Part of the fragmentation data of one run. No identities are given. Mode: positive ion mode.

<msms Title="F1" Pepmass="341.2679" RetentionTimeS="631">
<m_z>341.2652 323.1979 152.1097 254.2386 203.1502 169.9892 339.2316 139.9034 313.7346 105.0336 218.9066 261.0214 317.2199 339.1722 287.2259 299.2295 329.7256 272.9616 285.2259 302.1924 240.2718 331.2016 271.1660 324.1988 230.9883 216.1007 317.8724 312.8820</m_z>
<rel_int>100 9 7 6 6 6 6 6 6 5 5 5 5 5 5 4 4 4 4 4 4 4 4 4 4 3 3 3</rel_int>
</msms>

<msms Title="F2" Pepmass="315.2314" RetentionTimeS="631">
<m_z>315.2270 313.2163 280.8899 281.1534 273.2148 297.2905 184.8818 274.1663 297.1763 144.9239 185.0875 105.0723 260.0995 299.2141 191.1057 206.1224 201.1666 287.1955 172.9653 174.8997 195.1241 291.9537 175.1445 248.8991 304.6823 313.6923 181.1047 252.2415</m_z>
<rel_int>100 25 12 12 11 11 11 10 10 9 9 9 9 9 9 8 8 8 8 8 8 8 8 8 8 8 7 7</rel_int>
</msms>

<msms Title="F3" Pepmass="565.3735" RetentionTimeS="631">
<m_z>565.3692 495.9836 327.2240 503.3237 364.2471 253.7261 497.1943 173.0726 495.3190 532.4652 140.0847 450.3471 204.0902 288.0021 184.1167 331.1835 465.2454 541.6246 455.8160 172.0583 315.2204 493.3235 171.0651 380.1144 185.0875 563.8483 259.1054 562.9366</m_z>
<rel_int>100 13 10 10 9 9 9 9 9 9 9 9 9 8 8 8 8 8 7 7 7 7 7 7 7 7 7 7</rel_int>
</msms>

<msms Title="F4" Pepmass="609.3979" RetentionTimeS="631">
<m_z>609.3974 301.1865 567.3981 467.2399 204.0447 296.3636 303.1411 338.9135 393.2475 494.2610 283.2630 341.2182 156.1319 172.0609 390.9067 478.2740 233.9194 392.9792 522.1917 521.2280 185.1335 362.1989 509.2615 284.1748 389.1970 409.1117 606.6423 257.2411</m_z>
<rel_int>100 10 9 9 9 8 8 8 8 8 8 8 8 8 7 7 7 7 7 7 7 7 7 7 7 7 7 6</rel_int>
</msms>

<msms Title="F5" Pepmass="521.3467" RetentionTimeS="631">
<m_z>521.3451 184.0693 287.1449 490.3310 297.0115 155.0620 485.3113 483.6686 135.0037 327.2247 185.0793 206.9318 321.2415 495.9216 183.0974 270.3113 328.9021 348.9634 381.1822 422.7160 453.7110 111.0381 232.0877 415.1923 142.9375 349.2125 519.3849 179.9682</m_z>
<rel_int>100 23 11 11 10 9 9 9 9 8 8 8 8 8 8 8 8 8 8 8 8 7 7 7 7 7 7 7</rel_int>
</msms>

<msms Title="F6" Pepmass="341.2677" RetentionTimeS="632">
<m_z>341.2654 105.0352 224.9099 107.0584 323.1957 287.0607 322.1590 184.0790 287.1147 254.2559 134.1519 155.0843 124.1147 256.0584 339.2163 339.1830 163.0708 282.9048 106.0375 299.1970 303.1620 325.1844 175.0867 295.9630 326.3042 159.1178 162.9438 228.2411</m_z>
<rel_int>100 15 15 14 14 14 14 13 13 13 12 12 11 11 11 11 10 10 10 10 10 10 10 10 10 9 9 9</rel_int>
</msms>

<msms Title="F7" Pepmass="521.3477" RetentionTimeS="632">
<m_z>521.3463 184.0735 327.2333 155.0651 505.3029 501.3701 361.2830 440.1513 449.4819 490.2871 260.1124 243.1121 433.1855 134.9968 171.0574 392.9517 173.1041 385.1676 479.2365 284.9437 317.2165 381.2561 421.2076 471.0420 156.0698 478.0609 519.3256 142.0727</m_z>
<rel_int>100 31 15 13 13 9 9 8 8 8 8 8 8 8 8 7 7 7 7 7 7 7 7 7 7 7 7 7</rel_int>
</msms>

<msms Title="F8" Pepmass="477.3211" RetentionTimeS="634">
<m_z>477.3157 107.0488 475.3201 207.0579 437.2710 172.1080 437.8122 420.1668 256.1285 439.1348 437.0214 161.0996 171.0704 441.7353 192.9895 204.0886 343.2028 186.0880 213.2025 434.6697 435.2924 375.1451 385.1716 415.1885 146.0499 434.2632 459.0811 296.9843</m_z>
<rel_int>100 9 9 8 8 7 7 6 6 6 6 6 6 6 6 6 6 6 6 6 6 5 5 5 5 5 5 5</rel_int>
</msms>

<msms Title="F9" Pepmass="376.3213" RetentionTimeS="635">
<m_z>376.3161 166.1014 237.1356 359.2432 325.1629 349.1196 374.3128 333.1604 246.2032 194.0692 315.2260 337.1682 334.8007 131.0011 221.0703 356.1305 237.0743 255.9883 355.2222 358.2970 374.0741 182.0809 333.0151 373.2140 120.0839 252.8204 172.1196 243.1586</m_z>
<rel_int>100 6 6 6 6 6 6 5 5 5 5 5 5 5 5 5 4 4 4 4 4 4 4 4 4 4 4 4</rel_int>
</msms>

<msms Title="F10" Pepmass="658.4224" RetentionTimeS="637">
<m_z>616.1796 376.3060 327.2272 336.2333 290.9888 341.2055 558.8596 618.1740 222.1220 167.1161 328.2366 369.2360 622.0373 313.2117 569.8755 343.2263 471.0764 655.3990 325.2131 349.1494 347.2665 643.4122 655.4365 350.2994 295.9082 338.1007 338.2727 439.1289</m_z>
<rel_int>100 66 54 46 45 45 42 42 41 38 38 38 37 36 36 36 36 36 35 35 34 34 34 34 33 33 33 32</rel_int>
</msms>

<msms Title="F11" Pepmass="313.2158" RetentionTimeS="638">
<m_z>313.2138 284.2958 189.1219 268.0943 210.1853 198.0598 184.9414 283.1996 265.0335 222.8405 288.1509 283.1360 290.0967 267.1339 281.1169 296.2610 176.9270 245.1178 306.1877 235.0440 227.1077 256.2082 270.1937 281.2011 124.0239 153.1277 224.8802 290.9176</m_z>
<rel_int>100 11 11 10 10 9 9 9 9 9 9 8 8 8 8 8 8 8 8 8 8 8 8 7 7 7 7 7</rel_int>
</msms>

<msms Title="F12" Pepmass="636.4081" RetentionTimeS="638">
<m_z>636.4019 327.2260 313.2153 337.1025 329.2422 328.2271 362.2181 284.3226 359.2131 232.1301 337.2633 335.1578 362.9267 414.2563 553.2565 277.2231 293.1964 338.1154 399.2455 604.3313 604.4340 510.2729 549.3827 553.1021 634.3380 346.2586 612.6425 634.3961</m_z>
<rel_int>100 24 21 19 18 16 13 12 12 11 11 11 11 11 10 10 10 10 10 10 10 9 9 9 9 9 9 9</rel_int>
</msms>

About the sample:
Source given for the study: mixed oral bacterial isolates
Instrument: maXis
Sample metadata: material: biofilm extract
Title: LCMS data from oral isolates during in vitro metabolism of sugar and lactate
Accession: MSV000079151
